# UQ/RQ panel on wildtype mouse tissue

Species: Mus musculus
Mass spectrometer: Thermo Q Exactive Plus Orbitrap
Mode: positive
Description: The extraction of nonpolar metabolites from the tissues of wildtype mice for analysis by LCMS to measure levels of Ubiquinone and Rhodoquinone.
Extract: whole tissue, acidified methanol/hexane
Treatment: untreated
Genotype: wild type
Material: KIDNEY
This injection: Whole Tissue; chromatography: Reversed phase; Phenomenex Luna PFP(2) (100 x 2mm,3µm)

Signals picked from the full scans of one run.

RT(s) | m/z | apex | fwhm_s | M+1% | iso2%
101 | 902.568 | 1.9e4 | 12 | - | -
101 | 861.541 | 3.1e4 | 4 | 78 | -
101 | 763.460 | 2.1e4 | 4 | - | -
101 | 686.542 | 1.9e4 | 4 | - | -
101 | 840.548 | 3.6e4 | 3 | - | -
101 | 854.569 | 2.6e4 | 12 | - | -
101 | 874.501 | 2.6e4 | 4 | - | -
101 | 907.606 | 2.1e4 | 2 | - | -
101 | 803.548 | 1.9e4 | 4 | - | -
101 | 860.520 | 5.1e4 | 10 | - | -
101 | 722.508 | 1.9e4 | 20 | - | -
102 | 844.532 | 4.0e4 | 10 | 71 | -
102 | 747.466 | 3.4e4 | 3 | - | -
102 | 763.595 | 2.0e4 | 1 | - | -
102 | 802.545 | 2.4e4 | 4 | - | -
102 | 840.539 | 3.1e4 | 2 | - | -
102 | 920.475 | 2.5e4 | 6 | - | -
102 | 880.587 | 2.3e4 | 2 | - | -
103 | 878.608 | 3.7e4 | 4 | - | -
103 | 802.551 | 2.6e4 | 5 | - | -
103 | 763.442 | 2.5e4 | 2 | - | -
103 | 747.481 | 2.3e4 | 2 | - | -
103 | 898.599 | 3.8e4 | 4 | - | -
103 | 858.590 | 4.3e4 | 3 | 53 | -
103 | 815.550 | 4.3e4 | 1 | - | -
103 | 858.505 | 3.6e4 | 3 | - | -
103 | 829.553 | 2.4e4 | 9 | - | -
103 | 824.481 | 2.0e4 | 11 | - | -
103 | 902.567 | 1.8e4 | 10 | - | -
104 | 900.575 | 2.3e4 | 3 | - | -
104 | 925.509 | 3.4e4 | 20 | - | -
104 | 845.536 | 2.0e4 | 5 | - | -
104 | 880.604 | 2.3e4 | 3 | - | -
105 | 850.498 | 2.4e4 | 6 | - | -
105 | 747.599 | 2.4e4 | 4 | - | -
105 | 769.446 | 3.4e4 | 2 | - | -
105 | 926.519 | 2.4e4 | 11 | - | -
105 | 642.516 | 2.0e4 | 4 | - | -
105 | 788.653 | 4.0e4 | 12 | - | -
105 | 859.515 | 2.7e4 | 4 | - | -
106 | 853.512 | 4.5e4 | 18 | - | -
106 | 758.230 | 2.3e4 | 3 | - | -
106 | 875.503 | 1.8e4 | 4 | - | -
106 | 854.532 | 2.3e4 | 1 | - | -
107 | 763.463 | 1.9e4 | 2 | - | -
107 | 858.512 | 4.1e4 | 10 | - | -
107 | 874.486 | 2.8e4 | 12 | - | -
107 | 769.332 | 1.9e4 | 1 | - | -
107 | 825.478 | 1.8e4 | 12 | - | -
107 | 859.530 | 2.6e4 | 11 | - | -
107 | 869.477 | 2.7e4 | 12 | - | -
107 | 822.459 | 2.6e4 | 13 | - | -
107 | 769.267 | 2.3e4 | 26 | - | -
108 | 758.223 | 2.3e4 | 5 | - | -
108 | 885.546 | 2.1e4 | 3 | - | -
108 | 927.524 | 1.8e4 | 10 | - | -
108 | 880.605 | 2.0e4 | 1 | - | -
108 | 900.559 | 2.0e4 | 12 | - | -
109 | 890.596 | 2.6e4 | 10 | - | -
109 | 763.461 | 1.8e4 | 4 | - | -
109 | 829.547 | 2.0e4 | 10 | - | -
110 | 768.788 | 2.6e4 | 2 | - | -
110 | 854.567 | 2.3e4 | 3 | - | -
110 | 788.647 | 4.1e4 | 2 | - | -
110 | 850.504 | 1.8e4 | 3 | - | -
110 | 856.529 | 3.0e4 | 3 | - | -
110 | 880.608 | 2.1e4 | 1 | - | -
111 | 861.614 | 2.1e4 | 1 | - | -
111 | 933.544 | 2.0e4 | 7 | - | -
111 | 769.447 | 3.0e4 | 2 | - | -
112 | 805.561 | 2.3e4 | 9 | - | -
112 | 856.545 | 3.0e4 | 3 | - | -
113 | 769.447 | 3.5e4 | 2 | - | -
113 | 788.654 | 4.9e4 | 8 | - | -
113 | 758.223 | 1.9e4 | 2 | - | -
113 | 929.590 | 3.1e4 | 103 | - | -
113 | 816.704 | 2.1e4 | 17 | - | -
113 | 763.584 | 1.9e4 | 3 | - | -
114 | 758.236 | 2.2e4 | 3 | - | -
114 | 765.523 | 1.9e4 | 3 | - | -
114 | 842.604 | 6.2e4 | 4 | 49 | -
114 | 869.474 | 2.2e4 | 1 | - | -
114 | 698.555 | 2.1e4 | 4 | - | -
115 | 854.568 | 2.1e4 | 3 | - | -
115 | 874.496 | 1.8e4 | 10 | - | -
115 | 769.447 | 3.3e4 | 2 | - | -
115 | 768.789 | 2.2e4 | 2 | - | -
116 | 822.484 | 1.8e4 | 2 | - | -
116 | 749.527 | 3.0e4 | 44 | - | -
116 | 757.560 | 1.9e4 | 1 | - | -
116 | 854.569 | 1.8e4 | 1 | 50 | -
116 | 856.555 | 2.6e4 | 2 | - | -
117 | 789.656 | 1.8e4 | 3 | - | -
117 | 763.598 | 2.0e4 | 3 | - | -
117 | 869.472 | 1.8e4 | 4 | - | -
117 | 741.529 | 2.7e4 | 22 | - | -
117 | 885.543 | 2.3e4 | 29 | - | -
118 | 876.542 | 2.2e4 | 4 | - | -
118 | 892.511 | 1.9e4 | 9 | - | -
118 | 797.585 | 2.0e4 | 7 | - | -
